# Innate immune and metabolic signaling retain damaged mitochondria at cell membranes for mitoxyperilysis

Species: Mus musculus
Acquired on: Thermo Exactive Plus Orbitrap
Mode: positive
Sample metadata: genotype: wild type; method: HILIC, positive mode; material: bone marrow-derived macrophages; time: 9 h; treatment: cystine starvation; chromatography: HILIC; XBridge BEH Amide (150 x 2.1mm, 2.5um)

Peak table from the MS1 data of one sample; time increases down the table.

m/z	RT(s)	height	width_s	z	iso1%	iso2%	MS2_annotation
124.0866	7	1.4e8	9	1	7	-
123.0788	7	7.9e7	9	1	7	-
82.0523	7	5.4e7	9	1	5	4
85.0394	7	2.0e7	9	1	3	-
271.2620	7	1.5e7	9	1	17	-	C17H35O2+
81.0445	7	1.4e7	9	-	-	-
98.0710	7	6.7e6	9	-	-	-	C4H8N3+
101.0707	7	5.8e6	9	1	4	-
100.0628	7	5.6e6	9	1	3	3
85.0758	7	4.7e6	14	1	4	-
99.0550	7	4.7e6	9	-	-	-
60.0445	7	4.7e6	9	-	-	-
72.0681	7	3.6e6	9	-	-	-
70.0651	14	3.3e6	70	1	4	-
72.0681	28	4.5e6	14	-	-	-
67.0291	47	4.1e6	35	-	-	-
84.0555	68	3.7e6	60	1	3	-
271.2622	86	2.2e7	228	-	-	-	C17H35O2+
167.0924	86	8.9e6	78	1	8	-
60.0445	86	8.3e6	219	-	-	-
124.0866	102	2.7e8	219	1	8	-
123.0789	102	1.5e8	210	1	7	2
82.0524	102	1.1e8	210	1	5	-
85.0395	102	5.2e7	83	1	3	-
98.0711	102	1.4e7	166	1	4	-	C4H8N3+
100.0629	102	1.2e7	28	1	5	-
99.0551	102	1.1e7	208	-	-	-
72.0681	102	7.1e6	85	-	-	-
84.0555	111	6.8e6	21	1	2	-
149.0819	111	6.5e6	67	-	-	-
67.0291	111	5.0e6	60	-	-	-
140.0816	111	4.4e6	157	1	8	-	C6H10N3O+
81.0446	116	4.0e7	208	1	4	-
297.2776	116	6.5e6	157	-	-	-
163.0975	118	8.7e6	90	-	-	-
272.2655	118	4.1e6	154	1	8	-
83.0602	148	8.4e6	224	1	5	-	C4H7N2+
72.0681	155	5.4e6	60	-	-	-
101.0344	176	3.5e6	152	-	-	-
309.1110	190	1.5e8	16	1	21	2	C19H17O4+
354.1687	190	8.9e6	16	1	23	2	C21H24NO4+
163.0387	190	8.4e6	16	1	9	-
382.1999	190	7.1e6	18	1	24	3
139.0738	199	3.9e6	49	-	-	-
72.0681	208	4.9e6	51	-	-	-
684.1997	210	7.6e6	9	1	52	32
610.1817	213	5.8e7	12	1	58	35
536.1646	213	1.4e7	12	1	40	26
708.5085	213	9.7e6	9	1	44	10
663.4516	215	2.0e7	9	1	44	12
736.5402	215	6.7e6	12	1	50	13
680.4770	215	5.0e6	9	1	45	13
334.1768	224	5.4e6	9	-	-	-
357.2132	227	4.6e6	12	2	38	-
113.0595	227	4.3e6	9	-	-	-
338.2161	227	4.1e6	7	1	16	-
430.2422	229	6.8e7	9	1	22	3	C21H36NO8+
312.3249	229	4.3e6	16	1	20	-
324.2005	229	3.3e6	9	-	-	-
308.2056	231	7.3e6	9	-	-	-	C14H30NO6+
323.1265	231	5.1e6	9	-	-	-	Pyranocoumarin, C20H18O4 [M+H]+
294.1900	234	4.4e6	9	1	11	-	C13H28NO6+
326.3404	234	3.7e6	9	-	-	-	C21H44NO+
250.1641	234	3.1e6	7	-	-	-
298.3093	236	7.0e6	9	-	-	-	C19H40NO+
203.1386	241	9.3e6	7	-	-	-	C9H19N2O3+
251.1270	241	4.0e6	9	-	-	-	C14H19O4+
133.0646	241	3.6e6	9	-	-	-	C9H9O+
368.2629	243	8.1e6	9	-	-	-	C17H38NO7+
247.1532	243	4.8e6	9	1	13	-	C12H23O5+
113.0595	243	3.3e6	12	-	-	-
293.1949	245	4.3e7	9	1	15	-	C14H29O6+
310.2214	245	1.2e7	9	1	15	-	C14H32NO6+
338.2525	245	9.7e6	9	1	17	-	C16H36NO6+
354.2474	245	3.9e6	16	1	17	-
101.0596	248	2.1e7	11	1	5	-
235.1534	248	1.9e7	7	-	-	-	C11H23O5+
393.2848	248	9.6e6	7	-	-	-	C21H37N4O3+
280.2110	248	6.3e6	7	-	-	-
376.2582	248	5.3e6	7	-	-	-	C21H34N3O3+
449.3475	248	4.9e6	9	-	-	-
421.3161	248	4.7e6	7	-	-	-
221.1379	250	1.7e7	14	1	9	4
87.0439	250	7.3e6	14	-	-	-
238.1643	250	4.6e6	9	1	10	-
279.1793	252	2.0e7	16	1	13	-	C13H27O6+
237.1479	252	4.7e6	9	-	-	-	C14H21O3+
172.1329	255	2.1e7	9	1	9	-	C9H17NO2 [M+H]+
324.2369	255	9.7e6	14	1	16	-	C15H34NO6+
265.1637	255	8.0e6	16	1	11	-	C12H25O6+
296.2057	255	7.2e6	16	1	13	-	C13H30NO6+
220.1457	255	3.9e6	21	1	11	40
249.1689	259	1.8e7	9	1	14	-	C12H25O5+
294.2265	259	8.6e6	9	-	-	-	C14H32NO5+
231.1585	259	7.2e6	9	-	-	-	C12H23O4+
207.1223	259	6.6e6	9	1	9	-
266.1953	259	5.7e6	9	1	10	-	C12H28NO5+
154.1224	262	5.5e6	9	-	-	-	C9H16NO+
109.1010	264	1.4e7	9	-	-	-
191.1274	266	2.3e7	9	1	10	-	C9H19O4+
